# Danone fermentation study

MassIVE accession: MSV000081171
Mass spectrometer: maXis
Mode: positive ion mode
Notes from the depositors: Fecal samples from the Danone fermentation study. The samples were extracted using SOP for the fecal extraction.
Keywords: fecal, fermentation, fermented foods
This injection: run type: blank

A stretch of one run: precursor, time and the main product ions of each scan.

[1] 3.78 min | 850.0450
'808.0004' '100.0', '850.0525' '36.7', '809.0054' '31.2', '675.9830' '11.1', '655.9726' '10.7', '339.9413' '8.7', '245.9398' '6.6', '807.9152' '6.5', '543.9398' '5.6', '237.9710' '5.4'

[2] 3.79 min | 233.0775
'233.0792' '100.0', '215.0189' '11.2', '215.1128' '7.3', '145.0099' '5.7', '105.0314' '4.9', '158.9978' '4.9', '200.0596' '4.7', '217.1094' '4.4', '204.9894' '4.0', '155.0701' '3.9'

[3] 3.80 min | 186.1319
'163.1157' '100.0', '181.1264' '35.7', '145.1047' '29.1', '112.9930' '11.8', '163.0276' '11.3', '129.0220' '9.8', '127.0956' '9.5', '123.1218' '9.0', '181.0391' '8.2', '128.0955' '8.0'

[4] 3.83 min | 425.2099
'425.2155' '100.0', '152.9956' '16.4', '207.7748' '13.6', '255.0606' '12.4', '403.0526' '10.6', '86.0943' '9.7', '406.0129' '7.9', '295.7944' '7.6', '340.9787' '7.6', '151.0982' '7.3'

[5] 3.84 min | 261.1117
'261.1096' '100.0', '175.1459' '12.2', '105.0355' '9.5', '243.1058' '7.9', '213.9733' '7.5', '223.1488' '7.5', '242.9784' '6.8', '259.1191' '6.8', '220.0226' '5.7', '243.1360' '5.7'

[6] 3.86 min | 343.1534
'163.0745' '100.0', '105.0340' '43.2', '164.0829' '11.2', '341.2643' '7.7', '143.1097' '5.1', '325.2418' '5.1', '341.1153' '5.0', '293.2154' '4.0', '213.0635' '3.7', '77.0171' '3.6'

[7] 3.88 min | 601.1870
'601.1875' '100.0', '365.1274' '16.9', '171.1200' '12.1', '516.2149' '11.8', '261.1156' '11.1', '494.7984' '10.5', '389.0484' '9.9', '415.0452' '9.9', '594.9037' '9.9', '358.9056' '9.6'

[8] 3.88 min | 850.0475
'807.9990' '100.0', '850.0457' '42.7', '808.9978' '17.4', '543.9553' '6.9', '451.9564' '6.1', '245.9335' '5.6', '655.9835' '5.4', '676.0003' '5.1', '114.8912' '4.8', '342.9243' '4.7'

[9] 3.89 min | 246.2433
'246.2443' '100.0', '236.0630' '5.1', '224.0244' '4.1', '150.1000' '4.0', '234.9585' '4.0', '206.9184' '3.7', '105.0376' '3.3', '220.1194' '3.3', '137.0999' '3.2', '217.0673' '3.1'

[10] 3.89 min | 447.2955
'447.2905' '100.0', '445.2227' '15.1', '325.0092' '12.2', '293.2210' '11.9', '347.0269' '11.6', '162.0526' '10.9', '214.1333' '10.0', '399.0749' '9.0', '293.0168' '8.4', '148.9840' '8.0'

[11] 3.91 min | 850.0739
'807.9992' '100.0', '675.9918' '14.2', '809.0117' '12.5', '807.9185' '6.8', '267.0114' '5.8', '543.9605' '5.8', '227.9300' '5.6', '254.9727' '5.6', '676.9801' '5.4', '459.9566' '5.1'

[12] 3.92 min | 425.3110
'117.0873' '100.0', '365.1846' '68.3', '425.3075' '59.7', '251.1886' '57.3', '281.1325' '54.8', '371.0889' '43.9', '310.2312' '41.4', '313.0221' '39.0', '349.0507' '37.8', '251.8777' '36.6'

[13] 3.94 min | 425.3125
'117.0882' '100.0', '175.1322' '51.3', '233.1776' '39.0', '180.9896' '37.0', '317.8554' '31.2', '348.1902' '28.6', '252.9883' '22.7', '139.0043' '20.8', '251.9557' '19.5', '253.9220' '19.5'

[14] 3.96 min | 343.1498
'163.0759' '100.0', '105.0332' '33.2', '164.0818' '10.9', '307.0656' '4.2', '274.9960' '4.0', '162.0012' '3.3', '267.0602' '3.3', '152.1320' '3.2', '159.0787' '3.2', '217.0435' '3.1'

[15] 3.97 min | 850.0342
'808.0020' '100.0', '808.9928' '16.7', '675.9875' '8.2', '807.9085' '6.8', '810.0042' '6.4', '467.5402' '4.5', '848.0135' '3.9', '329.9750' '3.8', '563.9613' '3.7', '472.9482' '3.5'

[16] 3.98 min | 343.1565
'163.0756' '100.0', '105.0312' '15.5', '164.0803' '11.0', '341.2731' '4.6', '326.0346' '2.4', '341.0135' '2.3', '203.9641' '2.2', '341.2039' '2.2', '187.1413' '2.2', '305.2066' '2.2'

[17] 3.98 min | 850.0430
'807.9961' '100.0', '808.9979' '16.1', '850.0453' '15.8', '675.9650' '10.7', '245.9377' '7.3', '810.0093' '6.9', '403.8964' '6.4', '807.8463' '5.7', '359.9412' '4.8', '471.9487' '4.5'

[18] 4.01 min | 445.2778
'445.2803' '100.0', '149.0585' '22.3', '233.0787' '15.7', '416.1131' '12.6', '337.1251' '11.3', '84.0451' '11.0', '318.1893' '10.4', '332.9115' '10.4', '307.1372' '9.1', '151.0099' '8.8'

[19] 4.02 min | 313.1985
'149.0609' '100.0', '313.1976' '16.6', '105.0325' '12.8', '150.0674' '5.3', '149.0332' '4.3', '77.0383' '2.7', '277.2161' '2.7', '254.9921' '2.1', '311.2601' '1.9', '90.0422' '1.7'

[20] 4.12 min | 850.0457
'808.0024' '100.0', '850.0505' '24.3', '809.0156' '23.5', '563.9702' '18.7', '675.9835' '18.2', '81.0328' '6.3', '451.9553' '5.6', '440.0045' '5.2', '847.6935' '4.7', '245.9427' '4.4'

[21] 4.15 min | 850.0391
'808.0018' '100.0', '850.0496' '31.1', '809.0093' '19.2', '675.9861' '9.5', '245.9407' '7.2', '230.9321' '5.8', '359.9514' '5.6', '807.8580' '5.6', '676.9849' '5.0', '655.9924' '4.7'

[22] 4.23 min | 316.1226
'149.0595' '100.0', '105.0334' '12.3', '150.0659' '10.5', '200.1472' '1.4', '89.0609' '1.3', '136.9367' '1.3', '174.1402' '1.3', '215.9500' '1.3', '284.7971' '1.3', '151.0671' '1.2'

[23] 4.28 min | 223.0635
'207.0321' '100.0', '149.0235' '30.4', '167.0066' '27.8', '187.9209' '26.1', '190.9805' '23.5', '180.1104' '20.9', '196.9840' '20.9', '167.0979' '18.3', '178.9653' '18.3', '206.9996' '17.4'

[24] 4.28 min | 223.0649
'223.0667' '100.0', '209.0125' '27.6', '210.0098' '21.1', '191.0030' '16.8', '190.9639' '14.3', '207.0283' '14.0', '221.1129' '13.6', '162.1059' '12.5', '81.0671' '12.2', '195.9655' '11.8'

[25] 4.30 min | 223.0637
'223.0656' '100.0', '209.0131' '39.1', '191.0024' '24.9', '207.0311' '21.3', '105.0468' '19.5', '141.0190' '19.5', '205.0237' '18.3', '208.0282' '16.0', '105.0381' '15.4', '181.0198' '15.4'

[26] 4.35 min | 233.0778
'233.0807' '100.0', '105.0322' '11.6', '210.8013' '7.4', '77.0401' '6.5', '218.0728' '6.1', '112.9890' '6.0', '133.0978' '4.9', '157.1004' '4.9', '179.0024' '4.5', '216.1661' '4.5'

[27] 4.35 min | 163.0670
'105.0342' '100.0', '139.9809' '20.4'

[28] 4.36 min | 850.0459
'808.0052' '100.0', '850.0404' '40.6', '809.0014' '22.4', '245.9451' '8.2', '563.9526' '7.0', '807.8114' '5.8', '807.9115' '5.8', '368.9926' '5.4', '750.9506' '5.3', '451.9583' '5.1'

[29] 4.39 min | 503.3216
'503.3199' '100.0', '439.2139' '12.2', '282.2417' '10.1', '483.3923' '10.1', '483.3480' '9.8', '146.0916' '9.3', '135.1004' '8.5', '501.3304' '7.4', '233.0878' '7.1', '236.8601' '7.1'

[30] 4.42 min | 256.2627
'256.2630' '100.0', '163.0723' '37.0', '117.0880' '15.8', '201.1606' '14.9', '246.0347' '13.5', '190.9652' '11.6', '95.0812' '10.6', '141.0655' '9.9', '195.1385' '9.9', '135.1115' '9.2'

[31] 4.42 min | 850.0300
'808.0033' '100.0', '809.0023' '14.7', '675.9748' '14.5', '807.9362' '11.3', '543.9590' '10.8', '655.9703' '5.5', '431.9436' '5.0', '245.9385' '4.4', '565.9954' '3.9', '808.8916' '3.9'

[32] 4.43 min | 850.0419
'808.0007' '100.0', '850.0496' '35.2', '808.9945' '13.0', '236.9594' '9.9', '675.9813' '7.9', '299.9285' '7.5', '807.9278' '6.5', '481.2917' '4.7', '810.0002' '4.7', '257.1573' '4.5'

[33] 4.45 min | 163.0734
'163.0747' '100.0', '105.0338' '61.6', '116.0114' '5.7', '87.0468' '5.0', '142.0215' '4.0', '149.9541' '3.8', '119.0919' '3.2', '98.9733' '2.8'

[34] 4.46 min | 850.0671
'808.0000' '100.0', '808.9985' '27.6', '319.9362' '7.2', '471.9532' '6.8', '675.9907' '6.5', '429.2786' '5.9', '655.9727' '5.6', '676.9996' '5.6', '690.6816' '5.6', '637.0408' '5.0'

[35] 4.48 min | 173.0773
'173.0783' '100.0', '167.9452' '13.8', '130.0636' '12.9', '116.0512' '11.7', '132.0461' '11.4', '127.0770' '9.8', '104.0066' '8.9', '150.0108' '7.4', '153.0942' '6.2', '155.1140' '6.2'

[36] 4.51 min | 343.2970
'240.2334' '100.0', '163.0756' '52.3', '241.2361' '20.4', '343.2936' '11.2', '105.0329' '10.4', '164.0784' '6.6', '183.1757' '3.1', '241.1466' '2.1', '163.0448' '1.8', '106.0360' '1.6'

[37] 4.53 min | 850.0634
'808.0032' '100.0', '809.0020' '18.8', '807.9342' '8.6', '675.9885' '7.6', '319.9314' '7.3', '543.9723' '6.9', '245.9344' '6.6', '299.9317' '6.6', '446.5067' '6.1', '655.9802' '5.7'

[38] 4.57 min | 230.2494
'230.2503' '100.0', '115.0084' '8.4', '95.0856' '8.2', '209.0595' '6.2', '197.0089' '5.4', '75.0419' '5.2', '211.1627' '5.0', '179.0863' '4.9', '105.0323' '4.5', '212.0617' '4.5'

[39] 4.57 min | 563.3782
'563.3751' '100.0', '560.4282' '10.0', '337.1059' '8.2', '501.2457' '8.2', '560.1706' '7.3', '95.0862' '7.1', '310.2764' '7.1', '377.1363' '7.1', '448.2865' '6.7', '279.9337' '6.5'

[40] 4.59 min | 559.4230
'117.0936' '100.0', '541.3920' '69.8', '233.1876' '32.5', '559.4262' '27.2', '291.2083' '14.9', '149.0999' '14.2', '349.2615' '13.4', '503.1052' '13.4', '227.0388' '13.1', '263.1024' '12.7'

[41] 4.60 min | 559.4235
'117.0899' '100.0', '541.3856' '72.3', '233.1804' '60.6', '291.2157' '54.2', '542.4022' '37.4', '233.1537' '32.9', '175.1354' '30.3', '509.9990' '27.1', '279.2345' '25.2', '292.9422' '20.0'

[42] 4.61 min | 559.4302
'541.3903' '100.0', '559.4289' '59.3', '175.1324' '41.3', '117.0903' '39.2', '291.2223' '37.0', '233.1819' '30.2', '510.3980' '24.9', '337.1040' '19.0', '359.1138' '18.5', '234.1794' '16.4'

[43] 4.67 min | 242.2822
'242.2858' '100.0', '172.9510' '10.0', '205.1252' '8.0', '119.0869' '6.9', '181.0311' '6.7', '193.1230' '6.7', '225.1325' '6.7', '103.0658' '6.0', '105.0543' '6.0', '225.9951' '5.8'

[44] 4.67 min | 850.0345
'807.9983' '100.0', '809.0052' '18.0', '675.9707' '13.3', '655.9781' '8.3', '411.9350' '5.7', '500.9982' '4.8', '175.9909' '4.7', '502.9077' '4.2', '210.9236' '4.0', '260.9548' '4.0'

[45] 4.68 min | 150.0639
'150.0632' '100.0', '105.0319' '54.8', '106.0366' '11.0', '139.0522' '8.1', '76.9935' '7.8', '110.0051' '6.8', '132.9572' '6.5', '128.0139' '5.5', '95.0494' '5.2', '99.0029' '5.2'

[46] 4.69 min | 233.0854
'209.0707' '100.0', '215.0255' '81.8', '179.0073' '67.3', '205.1560' '58.2', '192.1098' '43.6', '198.9996' '38.2', '196.9615' '36.4', '203.0589' '34.6', '105.0315' '32.7', '199.1351' '32.7'

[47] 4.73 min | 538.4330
'538.4304' '100.0', '256.2632' '13.0', '117.0936' '10.8', '344.3166' '10.2', '432.3753' '9.8', '507.4870' '9.2', '133.9744' '7.5', '468.9053' '6.9', '498.4827' '6.9', '257.2671' '6.4'

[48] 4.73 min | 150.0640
'105.0331' '100.0', '150.0615' '88.0', '91.0508' '22.0', '105.9598' '21.0', '125.0841' '21.0'

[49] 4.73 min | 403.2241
'185.0804' '100.0', '157.0149' '37.2', '129.0196' '25.9', '213.0743' '23.6', '111.0080' '17.0', '259.1585' '14.5', '130.0223' '13.6', '217.0375' '12.5', '163.0757' '12.2', '349.2170' '10.2'

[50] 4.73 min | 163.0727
'105.0318' '100.0', '163.0741' '77.3', '85.0295' '6.1'

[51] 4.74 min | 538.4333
'538.4308' '100.0', '256.2613' '23.5', '300.2896' '13.0', '507.4987' '11.8', '498.4939' '8.5', '246.9226' '8.3', '344.3172' '7.8', '257.2727' '7.6', '508.0029' '7.6', '530.5271' '7.6'

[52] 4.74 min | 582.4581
'582.4520' '100.0', '344.3147' '18.1', '256.2646' '16.3', '175.9997' '12.5', '292.8906' '12.2', '477.3983' '11.9', '242.2859' '10.7', '359.8905' '10.7', '449.0316' '10.4', '507.1951' '9.8'

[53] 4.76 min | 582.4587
'582.4567' '100.0', '256.2648' '17.5', '349.4000' '9.6', '300.2925' '8.8', '173.0292' '6.2', '188.9999' '5.7', '196.0073' '5.4', '254.2303' '5.1', '179.0045' '4.7', '520.4055' '4.6'

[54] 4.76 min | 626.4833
'626.4826' '100.0', '337.1010' '21.4', '520.4285' '12.7', '344.3117' '11.1', '149.0589' '10.6', '623.0142' '10.6', '501.2172' '10.3', '256.2588' '10.1', '608.4804' '8.8', '256.2325' '8.5'

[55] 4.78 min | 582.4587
'582.4646' '100.0', '256.2661' '11.2', '300.2935' '7.7', '432.3217' '6.6', '337.1113' '6.4', '547.5148' '5.9', '486.0647' '5.7', '564.0242' '5.7', '172.9431' '5.6', '517.0510' '5.6'

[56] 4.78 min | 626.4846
'626.4825' '100.0', '414.4152' '9.8', '578.9794' '9.6', '300.2882' '9.1', '567.5278' '9.1', '623.0768' '8.3', '296.9623' '7.8', '476.3990' '7.8', '410.0903' '7.4', '477.2658' '7.1'

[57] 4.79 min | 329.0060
'98.9841' '100.0', '149.0602' '59.9', '174.9920' '51.9', '251.0004' '21.2', '176.9914' '16.7', '252.9988' '10.4', '105.0339' '10.3', '116.9951' '8.7', '193.0051' '3.5', '329.0087' '3.3'

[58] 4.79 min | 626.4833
'626.4879' '100.0', '623.0350' '25.9', '337.0993' '21.9', '389.3386' '19.6', '339.2261' '10.7', '476.4059' '10.7', '388.3399' '9.2', '274.9321' '8.6', '515.0005' '8.6', '579.9791' '8.6'

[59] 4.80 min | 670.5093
'670.5114' '100.0', '337.1068' '13.8', '432.3671' '10.0', '645.3862' '8.2', '388.3373' '7.7', '477.2581' '7.5', '419.9317' '7.0', '451.0576' '6.8', '611.9308' '6.3', '651.0217' '6.3'

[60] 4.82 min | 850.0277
'808.0018' '100.0', '808.9976' '25.6', '319.9356' '14.3', '471.9572' '10.4', '675.9911' '8.1', '807.9153' '7.6', '299.9275' '7.5', '847.5998' '6.9', '808.8572' '6.6', '236.9655' '6.5'

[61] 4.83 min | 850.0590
'808.0008' '100.0', '850.0538' '37.8', '808.9935' '18.2', '675.9664' '7.7', '245.9362' '6.4', '563.9760' '5.9', '808.9242' '5.9', '655.9680' '5.1', '847.6026' '4.4', '253.1465' '4.3'

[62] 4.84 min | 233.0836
'179.0030' '100.0', '188.0826' '51.2', '189.9853' '47.5', '162.1386' '42.5', '215.0211' '31.2', '140.9149' '28.7', '225.0863' '28.7', '105.0337' '27.5', '197.0100' '20.0'

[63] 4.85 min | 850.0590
'808.0059' '100.0', '850.0489' '26.0', '809.0144' '12.6', '675.9951' '12.2', '807.9390' '9.9', '319.9390' '5.9', '299.9185' '5.7', '829.3015' '5.7', '131.0977' '5.4', '163.0383' '5.4'

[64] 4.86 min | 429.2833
'429.2848' '100.0', '136.9395' '8.7', '405.4696' '7.7', '370.9044' '7.5', '331.2356' '7.1', '176.9645' '6.8', '141.0577' '6.1', '161.0459' '5.9', '337.0309' '5.9', '375.9168' '5.9'

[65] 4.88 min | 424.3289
'407.3024' '100.0', '365.1947' '98.2', '99.0795' '70.2', '152.9913' '61.4', '215.1718' '61.4', '199.0039' '56.2', '345.0478' '56.2', '296.2603' '50.9', '416.8761' '50.9', '157.1134' '49.1'

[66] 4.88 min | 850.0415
'808.0040' '100.0', '850.0460' '25.7', '809.0069' '18.1', '675.9727' '11.2', '563.9542' '6.9', '299.9283' '6.5', '523.9736' '6.1', '209.8322' '5.5', '240.1366' '5.5', '693.9933' '5.0'

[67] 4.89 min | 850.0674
'808.0000' '100.0', '808.9946' '20.9', '675.9786' '11.2', '451.9525' '7.7', '655.9720' '6.9', '543.9604' '5.3', '359.9559' '4.7', '265.1522' '4.5', '297.9332' '4.5', '583.9797' '4.5'

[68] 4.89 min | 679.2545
'365.1348' '100.0', '337.1063' '50.7', '366.1377' '31.3', '338.1040' '20.1', '243.9395' '8.9', '597.9339' '8.4', '340.1128' '5.8', '307.0927' '5.6', '367.1570' '5.1', '145.0176' '4.7'

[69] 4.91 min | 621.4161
'621.4190' '100.0', '432.0576' '6.1', '382.3095' '5.7', '580.0120' '4.9', '599.0602' '4.8', '524.7905' '4.5', '541.0401' '4.5', '160.0591' '4.1', '575.0946' '4.1', '270.7603' '4.0'

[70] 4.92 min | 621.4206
'621.4156' '100.0', '245.9321' '8.5', '337.0960' '7.9', '540.0200' '5.8', '442.9180' '5.7', '602.4438' '5.4', '445.0010' '5.2', '245.0167' '4.8', '527.2448' '4.8', '120.0305' '4.5'

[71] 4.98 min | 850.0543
'807.9999' '100.0', '850.0514' '36.3', '675.9923' '13.2', '809.0021' '12.6', '204.0880' '5.9', '319.9407' '5.7', '563.9785' '4.5', '249.9032' '4.4', '245.9361' '4.0', '809.0563' '3.8'

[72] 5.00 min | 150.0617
'105.0320' '100.0', '150.0618' '65.3', '89.0611' '15.1', '132.9286' '6.0'

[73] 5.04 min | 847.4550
'807.9991' '100.0', '809.0067' '22.3', '675.9856' '10.3', '543.9648' '7.1', '204.0894' '6.2', '236.9590' '5.9', '451.9538' '5.9', '245.9365' '5.4', '514.3489' '4.8', '655.9576' '4.2'

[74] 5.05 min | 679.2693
'365.1342' '100.0', '337.1063' '50.9', '597.9478' '25.5', '366.1432' '14.2', '338.1045' '9.4', '339.1104' '9.2', '184.8128' '8.6', '180.9259' '6.6', '402.8282' '6.4', '320.8383' '6.0'

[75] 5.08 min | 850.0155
'808.0009' '100.0', '809.0037' '17.3', '693.9910' '9.3', '675.9901' '8.5', '543.9617' '6.7', '246.9251' '6.2', '583.9904' '5.5', '809.9820' '5.4', '319.9397' '4.9', '676.9838' '4.9'

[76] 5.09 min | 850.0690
'808.0051' '100.0', '809.0073' '21.0', '675.9795' '19.4', '451.9518' '8.1', '655.9733' '6.4', '210.9129' '5.7', '248.9167' '5.5', '185.9489' '5.3', '232.9212' '5.3', '246.9259' '5.2'

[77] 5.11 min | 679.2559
'365.1368' '100.0', '337.1023' '37.6', '338.1124' '21.3', '366.1368' '15.2', '364.9748' '7.2', '133.0871' '7.0', '677.4728' '7.0', '597.9490' '6.8', '365.0765' '6.6', '364.1491' '6.3'

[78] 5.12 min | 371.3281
'268.2629' '100.0', '269.2653' '37.4', '371.3336' '15.2', '267.1595' '9.6', '244.2192' '9.3', '123.1152' '8.6', '300.8333' '7.5', '112.8786' '7.2', '162.9986' '7.0', '211.2049' '7.0'

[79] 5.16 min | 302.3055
'284.3038' '100.0', '175.1508' '54.6', '291.9147' '54.6', '177.1182' '52.7', '133.1009' '50.9', '201.1589' '47.3', '260.1128' '45.5', '91.0527' '43.7', '243.0828' '43.7', '296.0898' '43.7'

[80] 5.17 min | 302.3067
'302.3088' '100.0', '191.1856' '9.6', '179.1721' '9.0', '190.9617' '7.5', '261.1212' '7.2', '131.0240' '6.7', '88.0769' '6.5', '129.0917' '6.5', '150.0174' '6.2', '167.1687' '6.2'

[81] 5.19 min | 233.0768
'233.0766' '100.0', '209.0600' '10.9', '84.9596' '10.6', '129.0615' '10.6', '125.0204' '9.0', '143.1175' '8.7', '163.9888' '8.7', '105.0796' '8.1', '217.1187' '8.1', '197.0114' '6.2'

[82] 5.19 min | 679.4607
'365.1369' '100.0', '337.1044' '62.2', '679.4651' '51.0', '366.1407' '24.0', '597.9567' '14.8', '365.0950' '8.9', '303.0204' '7.2', '338.1095' '5.7', '175.1307' '4.9', '599.0344' '4.6'

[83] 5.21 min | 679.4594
'679.4584' '100.0', '365.1336' '97.8', '337.0981' '82.1', '366.1331' '28.1', '597.9556' '20.1', '338.1064' '18.4', '599.9451' '16.9', '520.9949' '9.7', '569.4614' '9.2', '649.9061' '8.5'

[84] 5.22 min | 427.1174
'425.2184' '100.0', '427.1191' '50.1', '121.0288' '16.3', '98.9840' '11.0', '425.1458' '8.8', '148.9927' '8.2', '373.0239' '7.1', '247.0877' '6.6', '383.4182' '6.6', '243.2881' '6.4'

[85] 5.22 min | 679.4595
'365.1370' '100.0', '337.1061' '55.8', '679.4602' '44.5', '366.1465' '19.0', '338.1038' '11.2', '597.9638' '5.5', '442.8932' '5.0', '367.1428' '4.9', '242.1470' '4.6', '482.0459' '4.6'

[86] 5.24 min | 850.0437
'807.9975' '100.0', '850.0521' '47.5', '245.9330' '11.5', '807.9227' '10.3', '808.9815' '8.9', '809.0249' '7.6', '675.9796' '7.0', '441.9887' '6.7', '293.9233' '6.6', '786.0117' '6.5'

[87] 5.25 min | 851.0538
'808.0026' '100.0', '809.0002' '17.7', '675.9903' '9.3', '523.9613' '8.0', '563.9756' '6.7', '540.3298' '5.6', '451.9553' '5.4', '694.0091' '5.4', '695.9721' '5.3', '238.9664' '4.9'

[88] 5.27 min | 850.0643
'807.9995' '100.0', '675.9777' '27.9', '807.9298' '21.8', '809.0069' '13.9', '655.9775' '12.6', '248.9398' '11.1', '523.9535' '8.3', '810.0331' '7.6', '239.1399' '6.4', '308.1183' '6.4'

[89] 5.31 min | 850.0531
'807.9984' '100.0', '850.0494' '41.5', '675.9827' '14.8', '245.9368' '11.0', '693.9783' '9.1', '543.9546' '8.1', '809.0078' '7.8', '655.9636' '7.0', '544.9639' '5.6', '808.9612' '5.6'

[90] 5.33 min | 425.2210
'425.2157' '100.0', '365.1875' '10.2', '365.4319' '9.9', '255.0699' '8.9', '121.0367' '8.6', '195.1237' '8.6', '381.7411' '8.3', '304.0923' '7.8', '83.0475' '7.2', '136.9212' '7.2'

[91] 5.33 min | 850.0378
'807.9996' '100.0', '850.0452' '24.0', '808.9973' '14.3', '675.9791' '9.5', '431.9421' '7.3', '245.9368' '6.2', '246.9179' '5.7', '133.0845' '5.3', '299.9268' '4.8', '807.8132' '4.8'

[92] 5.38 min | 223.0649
'223.0622' '100.0', '207.0317' '53.6', '195.0169' '20.3', '205.1453' '17.4', '162.1361' '16.7', '221.1470' '16.7', '172.1163' '15.9', '209.0112' '15.2', '208.0369' '13.8', '214.9979' '13.0'

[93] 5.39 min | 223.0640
'223.0641' '100.0', '209.0111' '19.7', '105.0310' '14.4', '219.9984' '12.4', '210.0079' '11.4', '218.1282' '11.0', '149.0952' '10.4', '190.1038' '10.0', '135.1198' '9.4', '189.0696' '7.7'

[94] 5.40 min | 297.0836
'283.0342' '100.0', '131.0871' '73.1', '225.0372' '73.1', '248.9904' '71.4', '209.0020' '66.7', '266.9841' '65.1', '191.0062' '63.5', '136.0337' '60.3', '135.1188' '55.6', '282.0899' '54.0'

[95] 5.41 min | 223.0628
'223.0625' '100.0', '154.9442' '52.4', '174.0016' '52.4', '207.1366' '52.4', '215.0224' '49.2', '95.0506' '47.5', '93.0708' '45.9', '180.9858' '45.9', '182.9661' '44.3', '162.0012' '42.6'

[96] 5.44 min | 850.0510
'808.0005' '100.0', '850.0450' '30.9', '809.0143' '16.7', '675.9765' '7.7', '655.9598' '7.6', '563.9681' '7.3', '807.9113' '5.7', '809.9992' '5.6', '319.9349' '5.5', '695.9749' '4.3'

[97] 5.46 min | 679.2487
'365.1378' '100.0', '337.1051' '53.0', '366.1350' '32.9', '485.9685' '6.5', '520.9897' '5.8', '672.3858' '5.3', '449.9609' '5.1', '574.9362' '5.0', '475.1046' '4.8', '214.9923' '4.5'

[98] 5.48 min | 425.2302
'199.0019' '100.0', '423.2093' '82.1', '283.1642' '58.9', '123.0800' '57.1', '135.1257' '57.1', '136.9258' '57.1', '169.9914' '57.1', '207.0522' '55.3', '118.9946' '50.0', '337.0963' '50.0'

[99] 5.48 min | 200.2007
'200.2022' '100.0', '176.0102' '6.9', '111.0833' '5.2', '183.1037' '5.2', '154.0569' '5.0', '156.1384' '4.3', '113.9614' '4.1', '183.0666' '3.9', '191.0016' '3.6', '141.0929' '3.4'

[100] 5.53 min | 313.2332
'149.0590' '100.0', '313.2353' '40.2', '295.2278' '14.8', '150.0634' '4.4', '183.1477' '4.0', '311.2566' '4.0', '165.1272' '3.4', '301.1117' '3.2', '136.0866' '3.0', '285.8791' '2.9'

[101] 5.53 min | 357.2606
'357.2631' '100.0', '163.0756' '37.8', '190.9209' '8.6', '124.0451' '8.3', '220.9228' '8.1', '115.9626' '7.8', '105.0438' '7.6', '216.0656' '7.6', '83.0827' '7.3', '239.0380' '7.3'

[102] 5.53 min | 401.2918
'401.2869' '100.0', '185.0814' '45.9', '129.0196' '24.6', '136.9376' '14.6', '361.2185' '13.2', '217.0357' '13.0', '399.3219' '11.4', '385.2369' '11.1', '259.1580' '10.3', '377.0909' '10.0'

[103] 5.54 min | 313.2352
'149.0599' '100.0', '313.2370' '85.0', '105.0337' '9.5', '311.2581' '5.3', '296.2299' '4.5', '295.2313' '4.1', '109.0370' '3.7', '277.2195' '3.3', '148.9332' '3.2', '294.2881' '3.2'

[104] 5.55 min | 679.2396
'365.1339' '100.0', '337.1062' '37.5', '366.1366' '26.9', '367.1503' '18.2', '338.1143' '17.4', '639.9869' '9.9', '597.9479' '8.7', '428.9117' '7.0', '342.9681' '6.1', '135.0057' '5.9'

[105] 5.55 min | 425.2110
'425.2129' '100.0', '365.1818' '10.4', '183.2053' '10.1', '97.1050' '9.2', '303.1048' '7.8', '278.1685' '7.6', '335.0056' '7.6', '240.2207' '7.3', '269.2012' '7.3', '393.6901' '7.3'

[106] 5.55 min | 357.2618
'357.2601' '100.0', '163.0744' '53.2', '355.2847' '25.8', '355.2216' '10.7', '315.0110' '8.4', '327.2873' '8.2', '245.1625' '7.9', '105.0343' '6.9', '328.8701' '6.1', '112.9724' '5.6'

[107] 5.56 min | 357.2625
'357.2606' '100.0', '163.0767' '59.2', '105.0328' '27.1', '351.8779' '7.3', '312.8965' '7.1', '315.1310' '6.9', '299.1489' '6.1', '180.0624' '5.7', '184.1217' '5.7', '246.9781' '5.7'

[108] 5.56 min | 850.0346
'807.9971' '100.0', '809.0137' '20.6', '675.9803' '8.6', '471.9617' '7.7', '359.9435' '6.7', '523.9513' '6.2', '693.9922' '4.7', '247.9452' '4.2', '458.8098' '4.2', '315.9415' '3.9'

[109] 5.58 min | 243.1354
'243.1353' '100.0', '85.1020' '15.8', '140.1445' '13.3', '227.1785' '12.1', '149.0652' '11.9', '199.1482' '11.9', '97.0645' '10.4', '227.1235' '8.5', '142.9362' '7.9', '190.9912' '7.3'

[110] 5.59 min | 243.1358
'243.1341' '100.0', '85.1012' '15.4', '127.1529' '9.8', '227.1246' '9.3', '220.1232' '9.1', '206.2026' '8.8', '150.1250' '7.8', '141.0890' '7.3', '226.0345' '6.0', '174.0049' '5.8'

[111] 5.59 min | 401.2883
'401.2856' '100.0', '185.0803' '13.5', '259.1581' '13.2', '129.0181' '10.0', '157.0132' '7.5', '399.0778' '4.8', '131.9730' '4.1', '311.1303' '4.1', '359.1515' '4.1', '262.9829' '4.0'

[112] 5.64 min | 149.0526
'105.0343' '100.0', '97.9906' '15.1', '87.0397' '13.5', '75.0255' '10.0', '106.0359' '8.9', '133.0168' '7.7', '146.0302' '7.3'

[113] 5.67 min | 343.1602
'163.0760' '100.0', '105.0318' '19.6', '164.0774' '14.2', '341.2095' '6.7', '189.1534' '5.4', '196.0936' '3.6', '315.1750' '3.6', '163.1940' '3.5', '280.9091' '3.5', '294.1969' '3.5'

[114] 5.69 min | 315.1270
'149.0597' '100.0', '313.2335' '30.1', '150.0631' '14.9', '149.0321' '7.1', '105.0331' '6.4', '151.0681' '3.8', '249.2233' '2.7', '270.9275' '2.5', '234.2298' '2.4', '113.1353' '2.2'

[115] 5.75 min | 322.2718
'322.2749' '100.0', '277.1230' '13.9', '320.2433' '13.1', '179.9026' '11.7', '241.0823' '9.5', '221.0737' '8.9', '261.1161' '7.5', '192.8910' '7.0', '310.2130' '6.7', '164.9296' '6.1'

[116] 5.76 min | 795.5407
'795.5425' '100.0', '596.8826' '11.5', '366.8233' '10.8', '730.9728' '10.8', '683.3188' '9.9', '792.6512' '9.9', '131.0676' '9.6', '261.2057' '9.6', '481.3053' '9.6', '304.0252' '8.7'

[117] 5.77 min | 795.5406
'795.5446' '100.0', '319.0151' '11.3', '230.1481' '10.8', '337.1146' '8.7', '388.1518' '8.2', '488.9548' '8.2', '139.0926' '7.9', '300.9326' '7.7', '566.0173' '7.7', '608.8766' '7.7'

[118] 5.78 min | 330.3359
'149.0592' '100.0', '330.3376' '49.5', '105.0329' '14.0', '150.0694' '11.4', '315.1184' '5.0', '207.1072' '4.6', '233.2330' '4.1', '213.0559' '3.9', '312.3214' '3.8', '125.0921' '3.6'
